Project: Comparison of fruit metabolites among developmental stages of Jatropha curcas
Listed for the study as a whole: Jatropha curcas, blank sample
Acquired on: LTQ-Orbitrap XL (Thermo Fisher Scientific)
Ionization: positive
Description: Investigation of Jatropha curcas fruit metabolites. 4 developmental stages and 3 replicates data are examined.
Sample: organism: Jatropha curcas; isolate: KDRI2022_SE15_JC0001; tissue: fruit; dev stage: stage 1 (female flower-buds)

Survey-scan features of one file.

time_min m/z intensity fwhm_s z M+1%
26.35 229.143 9.0e4 9 - -
26.38 464.240 2.5e5 9 1 18
26.42 213.148 1.0e5 34 1 11
26.45 545.295 2.8e5 9 1 27
26.45 580.332 2.1e5 11 1 24
26.45 293.102 1.6e5 10 1 13
26.45 563.306 1.4e5 11 1 31
26.45 1247.271 1.0e5 11 1 70
26.45 221.190 9.3e4 9 - -
26.48 495.258 1.6e5 11 1 29
26.54 371.170 1.3e5 32 1 20
26.54 819.414 8.9e4 129 - -
26.64 389.159 9.5e4 21 1 21
26.67 301.164 2.4e5 9 1 15
26.67 316.157 1.2e5 11 1 16
26.67 785.512 9.7e4 9 1 40
26.70 229.141 4.4e5 13 1 12
26.70 238.201 2.7e5 13 1 11
26.70 245.115 1.6e5 13 1 14
26.70 634.299 1.1e5 9 1 26
26.73 252.217 8.0e5 13 1 14
26.73 151.096 1.2e5 17 - -
26.76 227.164 2.2e5 11 1 11
26.76 538.285 1.7e5 9 1 27
26.76 993.192 1.5e5 49 - -
26.82 361.164 9.9e4 11 1 22
26.85 334.237 4.0e5 8 1 24
26.85 372.274 1.5e5 13 1 21
26.85 1011.203 1.3e5 15 1 49
26.85 625.154 1.1e5 9 1 27
26.85 289.107 1.0e5 9 - -
26.88 466.264 4.6e5 11 1 24
26.88 431.227 2.7e5 9 1 28
26.88 269.174 2.0e5 9 1 15
26.88 413.216 1.6e5 9 1 25
26.88 471.219 1.1e5 7 - -
26.98 206.081 7.7e5 11 1 11
26.98 177.034 2.2e5 26 - -
26.98 289.070 1.8e5 9 1 16
26.98 367.151 1.4e5 11 1 21
27.04 219.101 4.1e5 9 1 12
27.07 595.144 5.8e5 9 1 33
27.14 451.290 2.3e5 9 1 23
27.14 550.322 1.1e5 9 1 23
27.17 331.154 5.6e5 11 1 17
27.23 209.081 1.6e5 11 - -
27.29 171.149 3.5e5 11 - -
27.32 193.122 1.4e5 7 1 15
27.35 154.562 2.5e5 13 2 11
27.35 162.548 2.2e5 14 - -
27.35 147.568 9.4e4 11 - -
27.38 481.237 6.6e5 11 1 25
27.38 283.151 4.2e5 18 1 11
27.38 299.107 2.9e5 14 1 16
27.38 1124.680 2.9e5 22 - -
27.38 324.089 2.0e5 11 1 13
27.38 248.117 1.8e5 11 2 25
27.38 362.185 1.5e5 7 - -
27.38 511.199 1.4e5 9 1 31
27.38 387.165 1.4e5 9 - -
27.38 246.170 1.4e5 11 - -
27.38 299.125 1.2e5 18 1 17
27.38 501.243 1.2e5 11 1 20
27.38 271.190 1.2e5 11 - -
27.38 175.075 1.0e5 14 - -
27.38 513.263 1.0e5 13 1 27
27.38 421.258 9.6e4 11 1 28
27.38 541.264 9.2e4 7 - -
27.38 501.211 8.8e4 9 1 32
27.38 163.567 8.2e4 11 - -
27.41 306.227 1.4e5 18 - -
27.41 281.096 1.4e5 14 1 19
27.41 146.573 1.2e5 14 - -
27.44 417.117 3.3e5 11 1 24
27.44 408.177 8.3e4 9 - -
27.47 179.070 1.6e5 11 - -
27.47 421.149 1.5e5 9 1 20
27.50 521.258 1.2e5 7 1 27
27.50 599.305 1.1e5 9 1 31
27.50 538.285 9.5e4 9 1 28
27.53 260.185 4.1e5 13 1 12
27.53 278.196 3.3e5 18 1 14
27.53 243.159 1.6e5 11 1 13
27.53 292.211 9.1e4 16 - -
27.53 166.035 8.6e4 328 - -
27.62 678.360 2.4e5 9 1 39
27.69 461.238 2.2e5 8 1 20
27.69 443.227 1.8e5 9 1 20
27.69 376.248 9.2e4 13 1 21
27.69 710.387 8.6e4 11 1 42
27.81 471.346 2.0e5 9 1 38
27.81 451.232 1.3e5 9 1 23
27.88 493.227 1.2e5 10 1 23
27.91 600.294 2.3e5 10 1 27
27.94 406.243 1.1e5 10 1 14
28.00 437.310 9.4e4 11 - -
28.00 545.943 9.3e4 187 - -
28.04 213.148 1.5e5 30 1 12
28.04 645.420 1.3e5 11 1 43
28.07 187.133 1.4e5 28 - -
28.10 231.159 2.5e5 26 1 18
28.10 533.296 1.6e5 11 1 31
28.13 419.133 1.1e5 9 1 19
28.16 510.254 8.3e4 9 - -
28.32 171.149 3.7e5 75 - -
28.32 1118.722 1.6e5 308 - -
28.35 456.280 1.3e5 9 - -
28.38 522.299 1.3e5 9 1 31
28.38 261.653 1.0e5 11 2 33
28.44 345.060 5.0e5 10 1 15
28.44 676.150 1.4e5 10 1 42
28.44 414.230 1.2e5 10 1 27
28.57 545.331 5.5e5 10 1 34
28.57 575.378 1.2e5 9 1 40
28.60 289.070 7.7e5 11 1 17
28.76 171.149 3.4e5 37 - -
28.76 683.399 1.0e5 9 1 40
28.92 369.263 8.9e4 15 1 23
28.98 939.403 8.7e4 26 1 44
29.01 909.392 1.1e5 52 - -
29.04 639.337 4.9e5 11 1 37
29.04 692.384 4.2e5 7 1 35
29.04 697.340 8.8e4 11 1 36
29.10 477.284 1.2e5 14 1 33
29.13 600.294 7.8e5 9 1 33
29.13 329.232 2.1e5 9 1 20
29.13 401.159 1.1e5 9 1 25
29.13 724.411 1.1e5 13 1 31
29.22 229.143 1.2e5 13 1 14
29.22 551.351 9.2e4 362 - -
29.22 422.311 9.0e4 9 - -
29.25 303.049 1.3e5 24 1 22
29.28 501.305 1.2e5 11 1 37
29.31 599.378 1.0e5 13 1 33
29.34 478.264 7.9e5 9 1 25
29.34 307.102 4.4e5 9 1 12
29.34 483.219 1.3e5 9 - -
29.34 348.128 1.1e5 9 - -
29.34 163.060 9.6e4 9 - -
29.38 507.294 1.5e5 15 1 30
29.41 510.282 2.4e5 9 1 26
29.41 245.138 1.1e5 9 - -
29.41 228.135 9.4e4 11 - -
29.47 541.614 8.9e4 61 - -
29.57 181.086 1.7e5 13 1 10
29.57 209.153 9.9e4 11 - -
29.60 158.003 8.0e5 15 - -
29.63 541.280 2.4e5 271 - -
29.69 611.342 6.0e5 9 1 29
29.69 306.174 3.6e5 9 2 33
29.79 171.149 3.6e5 47 - -
29.79 657.457 2.4e5 9 1 40
29.79 155.107 1.9e5 9 - -
29.79 679.438 1.2e5 8 1 49
29.79 1119.725 1.1e5 180 - -
29.79 360.274 9.2e4 11 - -
29.79 681.415 8.9e4 11 - -
29.82 546.278 9.1e4 159 - -
29.88 1139.651 9.4e4 200 1 65
29.91 331.248 1.5e5 9 1 13
29.94 341.138 2.3e5 11 1 16
30.00 345.263 8.5e5 11 1 22
30.00 1123.677 3.8e5 217 - -
30.00 352.248 2.4e5 11 1 26
30.00 235.169 1.8e5 11 1 11
30.00 363.274 1.5e5 11 1 15
30.00 385.255 1.3e5 9 1 18
30.03 351.214 8.2e5 11 1 20
30.03 195.138 8.1e5 11 1 13
30.03 213.148 7.7e5 11 1 14
30.03 657.457 7.7e5 7 1 43
30.03 487.326 5.3e5 9 1 29
30.03 679.439 4.7e5 11 1 43
30.03 211.169 4.3e5 13 1 14
30.03 674.483 2.9e5 7 1 29
30.03 399.195 2.7e5 13 1 21
30.03 367.188 2.6e5 11 1 20
30.03 681.415 2.4e5 11 1 54
30.03 204.606 2.3e5 13 2 21
30.03 193.159 1.7e5 11 1 13
30.03 505.352 1.7e5 9 1 37
30.03 621.436 1.6e5 7 1 37
30.03 348.205 1.5e5 11 2 30
30.03 639.446 1.5e5 7 1 30
30.03 383.151 1.4e5 13 1 17
30.03 573.363 1.4e5 13 1 36
30.03 184.093 1.2e5 11 2 18
30.03 555.352 1.1e5 15 1 35
30.03 603.425 1.0e5 9 1 42
30.03 374.290 1.0e5 11 - -
30.03 1125.684 9.6e4 108 1 37
30.03 478.264 9.5e4 11 1 28
30.03 711.376 8.8e4 11 1 52
30.06 471.346 4.3e5 11 1 33
30.06 173.117 2.5e5 9 - -
30.06 974.527 1.1e5 13 2 117
30.06 453.336 1.1e5 7 - -
30.06 817.582 9.2e4 9 1 59
30.13 457.279 4.9e5 10 1 25
30.13 171.149 3.0e5 8 - -
30.13 493.315 1.7e5 17 1 35
30.16 552.329 6.9e5 11 1 26
30.19 209.117 5.0e5 10 1 12
30.19 249.109 1.7e5 10 1 11
30.19 579.352 1.7e5 19 1 38
30.19 272.185 1.6e5 12 1 15
30.19 244.154 1.3e5 10 - -
30.19 597.363 1.2e5 19 1 40
30.19 258.170 1.1e5 10 1 11
30.19 235.185 1.0e5 17 1 21
30.29 334.295 1.6e5 9 1 18
30.32 540.946 5.1e5 273 - -
30.32 171.149 3.1e5 62 - -
30.32 562.321 9.5e4 9 1 31
30.41 567.316 1.2e5 9 1 34
30.46 205.028 8.2e4 19 - -
30.52 273.090 2.7e5 12 1 13
30.52 273.065 1.8e5 10 1 29
30.52 273.053 1.6e5 8 - -
30.52 273.096 1.5e5 8 - -
30.52 573.305 8.2e4 17 1 38
30.54 569.102 6.3e5 12 1 28
30.54 368.021 2.1e5 13 1 18
30.54 153.017 1.5e5 12 - -
30.57 273.082 7.1e5 7 1 6
30.57 273.068 4.2e5 13 1 15
30.57 273.062 3.2e5 8 1 16
30.57 645.291 1.5e5 10 1 30
30.60 552.329 1.6e5 10 1 27
30.60 197.041 1.4e5 19 2 29
30.66 455.352 1.8e5 11 1 30
30.66 473.362 1.3e5 9 1 21
30.66 191.143 8.3e4 9 - -
30.69 209.153 1.4e5 11 1 13
30.69 532.303 1.3e5 9 1 29
30.75 486.687 1.7e5 9 2 44
30.75 479.692 9.2e4 9 2 49
30.75 956.402 8.8e4 11 1 54
30.78 494.673 8.9e4 11 2 67
30.81 284.145 1.0e5 15 2 38
30.81 292.131 8.8e4 13 2 25
30.84 551.318 1.1e5 17 - -
30.90 535.326 1.2e5 21 1 31
30.94 363.206 1.1e5 10 1 22
30.97 303.086 5.8e5 11 1 18
31.03 552.329 1.4e5 11 1 21
31.15 413.253 1.7e5 11 1 25
31.15 296.230 1.3e5 24 - -
31.18 173.117 9.5e4 15 - -
31.25 262.148 8.2e4 13 - -
31.31 455.352 8.3e5 11 1 32
31.31 295.226 7.7e5 23 - -
31.31 213.148 6.4e5 13 1 12
31.31 473.362 6.3e5 11 1 34
31.31 195.138 5.7e5 10 1 13
31.31 353.229 2.9e5 21 1 18
31.31 313.237 2.7e5 21 - -
31.31 661.488 1.9e5 10 1 31
31.31 205.614 1.3e5 30 2 27
31.31 821.613 1.1e5 8 1 61
31.31 437.341 1.1e5 11 1 28
31.31 583.311 1.1e5 10 1 32
31.31 369.203 1.0e5 23 1 21
31.31 683.470 8.7e4 10 1 41
31.31 277.216 8.6e4 24 - -
31.34 401.211 1.0e5 21 1 25
31.37 349.198 9.1e4 13 1 20
31.44 344.243 8.6e4 15 1 25
31.47 483.310 2.5e5 11 1 25
31.47 680.400 2.3e5 9 1 38
31.47 501.321 1.8e5 9 1 43
31.50 173.117 1.8e5 11 1 10
31.50 711.337 1.7e5 13 1 41
31.50 155.107 1.5e5 11 - -
31.65 385.258 1.3e5 13 1 24
31.65 235.185 1.1e5 43 - -
31.65 325.141 8.5e4 11 - -
31.68 309.167 2.9e5 11 1 18
31.71 467.300 1.4e5 17 1 34
31.75 244.190 4.1e5 13 1 12
31.75 303.086 8.7e4 11 1 18
31.81 271.060 3.4e5 13 1 14
31.81 325.201 1.0e5 18 1 18
31.84 303.216 1.3e5 17 1 21
31.84 555.292 9.8e4 45 - -
31.84 293.211 8.4e4 43 1 27
31.87 171.149 2.8e5 60 - -
31.87 573.303 8.9e4 45 1 25
31.90 478.292 2.8e5 43 - -
31.93 327.216 2.5e5 9 1 21
31.93 309.206 2.2e5 11 1 23
31.96 534.318 1.3e5 11 - -
31.96 521.274 1.1e5 10 1 33
32.00 479.295 8.5e4 37 - -
32.06 343.154 1.0e5 11 1 16
32.09 399.274 5.6e5 9 1 24
32.09 311.221 9.4e4 15 - -
32.12 211.133 1.2e5 9 1 12
32.12 229.143 9.3e4 9 - -
32.15 511.326 1.0e5 11 1 33
32.18 269.174 2.0e5 13 1 15
32.21 239.164 8.6e4 11 - -
32.24 479.263 6.3e5 9 1 30
32.24 287.055 3.1e5 41 1 17
32.37 476.277 3.1e5 10 1 23
32.40 818.412 1.7e5 876 2 90
32.59 281.174 3.3e5 11 1 17
32.62 171.149 2.6e5 7 - -
32.66 179.143 1.0e5 11 1 13
32.68 197.153 1.2e5 11 1 8
32.71 811.417 8.6e5 821 - -
32.71 623.342 9.1e4 17 1 31
32.75 291.195 7.2e5 11 1 21
32.75 349.198 7.0e5 11 1 19
32.75 344.243 6.4e5 13 1 16
32.75 271.227 4.9e5 11 1 17
32.75 365.172 1.7e5 11 - -
32.75 550.313 1.2e5 17 1 23
32.75 253.216 1.0e5 13 1 20
32.78 423.274 2.1e5 15 1 25
32.78 463.266 1.4e5 15 1 32
32.90 191.164 2.4e5 15 1 16
32.96 811.918 2.7e5 876 - -
32.96 509.310 8.6e4 15 1 31
32.99 455.352 5.2e5 10 1 30
32.99 473.362 2.4e5 11 1 31
32.99 369.227 2.3e5 11 1 22
32.99 437.341 9.4e4 11 1 30
33.06 287.140 1.1e5 13 - -
33.09 349.198 6.9e5 13 1 17
33.09 350.232 4.6e5 11 1 23
33.09 291.195 3.7e5 11 1 21
33.09 365.172 3.1e5 13 1 17
33.09 251.164 1.2e5 11 1 17
33.09 368.243 8.9e4 11 1 19
33.12 372.274 2.0e5 13 1 26
33.12 358.259 1.8e5 13 1 19
33.12 675.407 1.6e5 10 1 39
33.15 492.272 2.1e5 11 1 34
33.15 534.327 9.3e4 12 1 24
33.25 513.305 1.0e5 11 1 26
33.28 171.149 2.7e5 228 - -
33.31 195.138 1.3e5 17 1 15
33.31 104.107 1.2e5 24 - -
33.37 447.214 1.3e5 13 1 23
33.40 477.248 8.2e4 11 1 40
33.44 275.200 1.8e5 11 1 21
33.44 397.258 1.1e5 11 1 23
33.50 545.943 1.2e5 155 - -
33.53 423.274 1.1e5 11 1 25
33.59 565.279 9.9e4 17 1 40
33.59 193.122 8.9e4 15 - -
33.62 439.269 9.7e4 17 1 31
33.65 211.133 8.8e4 23 1 19
33.69 546.278 9.3e4 322 - -
33.72 534.327 8.5e4 11 1 22
33.78 201.148 1.9e5 30 1 13
33.78 344.243 1.7e5 15 1 18
33.78 245.174 1.4e5 30 - -
33.78 327.216 9.0e4 13 - -
33.81 491.300 1.3e5 22 1 36
33.81 360.274 1.1e5 22 1 19
33.99 275.200 1.4e5 14 - -
34.02 435.238 4.9e5 11 1 26
34.02 466.292 9.3e4 72 1 25
34.05 397.258 6.7e5 16 1 25
34.11 205.143 4.4e5 7 - -
34.11 457.232 1.8e5 99 - -
34.11 343.211 9.8e4 9 1 17
34.14 355.248 5.9e5 11 1 24
34.14 449.266 3.0e5 64 1 22
34.17 453.280 1.6e5 91 1 13
34.17 227.125 1.5e5 13 1 9
34.17 222.170 1.2e5 13 1 14
34.27 337.273 4.9e5 91 1 24
34.27 477.284 2.1e5 11 1 26
34.27 530.332 1.8e5 11 1 26
34.27 495.295 1.5e5 11 1 24
34.27 535.287 1.3e5 11 1 31
34.30 452.277 7.3e5 89 - -
34.30 417.240 6.4e5 84 - -
34.30 869.494 1.9e5 60 1 56
34.33 316.284 2.7e5 11 1 27
34.39 418.243 1.5e5 82 - -
34.39 1028.038 9.3e4 93 - -
34.42 329.232 6.4e5 13 1 18
34.42 293.211 3.1e5 15 1 16
34.42 351.214 2.3e5 13 1 21
34.42 346.258 1.6e5 13 1 22
34.42 763.475 1.3e5 13 1 36
34.45 567.313 8.6e4 15 1 35
34.48 552.329 4.1e5 11 1 28
34.51 534.318 6.0e5 11 1 27
34.51 473.206 8.1e4 93 1 26
34.54 1118.722 1.8e5 293 1 58
34.57 343.295 1.4e5 11 1 22
34.57 1027.536 9.0e4 86 - -
34.63 324.217 7.4e5 11 1 18
34.63 706.140 1.6e5 9 1 36
34.78 235.176 8.3e4 29 - -
